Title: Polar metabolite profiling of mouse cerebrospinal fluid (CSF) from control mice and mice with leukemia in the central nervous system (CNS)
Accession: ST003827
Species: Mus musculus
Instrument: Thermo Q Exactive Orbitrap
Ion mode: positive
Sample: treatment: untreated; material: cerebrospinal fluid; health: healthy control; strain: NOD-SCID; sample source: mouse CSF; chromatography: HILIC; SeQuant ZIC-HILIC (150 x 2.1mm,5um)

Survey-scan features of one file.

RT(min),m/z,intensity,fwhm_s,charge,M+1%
1.72,610.183,2.4e5,8,-,-
1.74,498.099,2.3e6,14,1,21
1.74,599.389,1.4e6,16,-,-
1.74,698.430,1.4e6,25,-,-
1.74,668.420,1.3e6,19,1,41
1.74,712.445,1.2e6,19,1,55
1.74,756.472,1.2e6,17,1,42
1.74,610.377,1.0e6,16,1,33
1.74,416.244,9.3e5,19,-,-
1.74,468.388,9.0e5,14,-,-
1.74,312.229,6.8e5,13,-,-
1.74,800.498,6.8e5,16,-,-
1.74,430.242,6.6e5,22,-,-
1.74,504.318,5.8e5,19,-,-
1.74,514.296,5.3e5,8,-,-
1.74,844.524,4.6e5,11,-,-
1.74,548.345,3.3e5,13,-,-
1.74,682.435,3.2e5,10,-,-
1.74,702.633,3.1e5,10,-,-
1.74,726.460,2.4e5,8,-,-
1.77,340.260,1.5e6,13,-,-
1.77,74.095,1.2e6,13,-,-
1.77,465.342,1.0e6,13,-,-
1.77,624.394,8.8e5,21,-,-
1.77,786.482,7.7e5,17,1,48
1.77,244.185,7.2e5,16,-,-
1.77,530.071,6.9e5,13,-,-
1.77,362.758,5.6e5,10,-,-
1.77,335.010,5.4e5,6,-,-
1.77,406.243,4.9e5,13,-,-
1.77,830.509,4.5e5,13,1,50
1.77,336.724,4.1e5,16,-,-
1.77,319.283,3.3e5,10,-,-
1.77,643.379,2.7e5,10,-,-
1.77,372.200,2.6e5,8,-,-
1.80,654.404,1.3e6,21,1,42
1.80,343.198,9.2e5,14,-,-
1.80,460.294,7.8e5,14,-,-
1.80,416.265,7.4e5,17,-,-
1.80,768.535,7.0e5,10,-,-
1.80,380.336,6.2e5,13,-,-
1.80,580.368,5.6e5,17,-,-
1.80,437.311,5.2e5,10,-,-
1.80,762.482,5.2e5,11,-,-
1.80,785.307,5.1e5,8,-,-
1.80,702.835,4.9e5,6,-,-
1.80,393.258,4.5e5,11,-,-
1.82,462.966,2.3e6,13,1,24
1.82,866.039,1.4e6,10,1,36
1.82,742.457,1.1e6,21,1,46
1.82,718.457,1.1e6,17,1,41
1.82,474.232,1.0e6,14,-,-
1.82,354.284,9.9e5,17,-,-
1.82,425.009,9.2e5,10,-,-
1.82,406.999,9.1e5,10,-,-
1.82,566.352,7.3e5,16,-,-
1.82,485.269,7.3e5,10,-,-
1.82,98.984,7.1e5,13,-,-
1.82,327.007,6.6e5,13,-,-
1.82,426.306,6.2e5,14,-,-
1.82,473.264,6.1e5,14,-,-
1.82,437.193,5.4e5,8,-,-
1.82,211.109,5.3e5,11,-,-
1.82,378.968,4.8e5,8,-,-
1.82,424.362,4.7e5,16,-,-
1.82,449.314,4.6e5,11,-,-
1.82,704.441,4.4e5,13,-,-
1.82,470.331,4.2e5,8,-,-
1.82,441.207,4.1e5,8,-,-
1.82,449.380,3.7e5,10,-,-
1.85,528.337,2.6e6,17,1,26
1.85,119.085,2.1e6,14,-,-
1.85,572.362,2.1e6,16,1,27
1.85,674.430,1.9e6,22,1,39
1.85,486.265,1.9e6,13,1,32
1.85,275.112,1.9e6,13,-,-
1.85,343.187,1.4e6,9,-,-
1.85,616.388,1.3e6,17,1,35
1.85,281.137,1.1e6,16,-,-
1.85,336.310,9.2e5,14,-,-
1.85,660.415,8.2e5,16,-,-
1.85,458.233,7.4e5,11,-,-
1.85,564.242,7.3e5,11,-,-
1.85,295.226,7.3e5,13,-,-
1.85,304.175,7.1e5,14,-,-
1.85,392.253,6.8e5,13,-,-
1.85,135.080,6.7e5,11,-,-
1.85,442.336,6.1e5,14,-,-
1.85,429.189,5.6e5,8,-,-
1.85,352.305,5.6e5,10,-,-
1.85,685.388,5.6e5,10,-,-
1.85,494.938,5.3e5,11,-,-
1.85,412.268,5.1e5,9,-,-
1.85,294.263,4.9e5,8,-,-
1.85,277.200,4.9e5,9,-,-
1.85,291.252,4.9e5,10,-,-
1.85,321.241,4.6e5,10,-,-
1.85,408.222,4.5e5,10,-,-
1.85,322.294,4.0e5,8,-,-
1.85,438.971,3.8e5,6,-,-
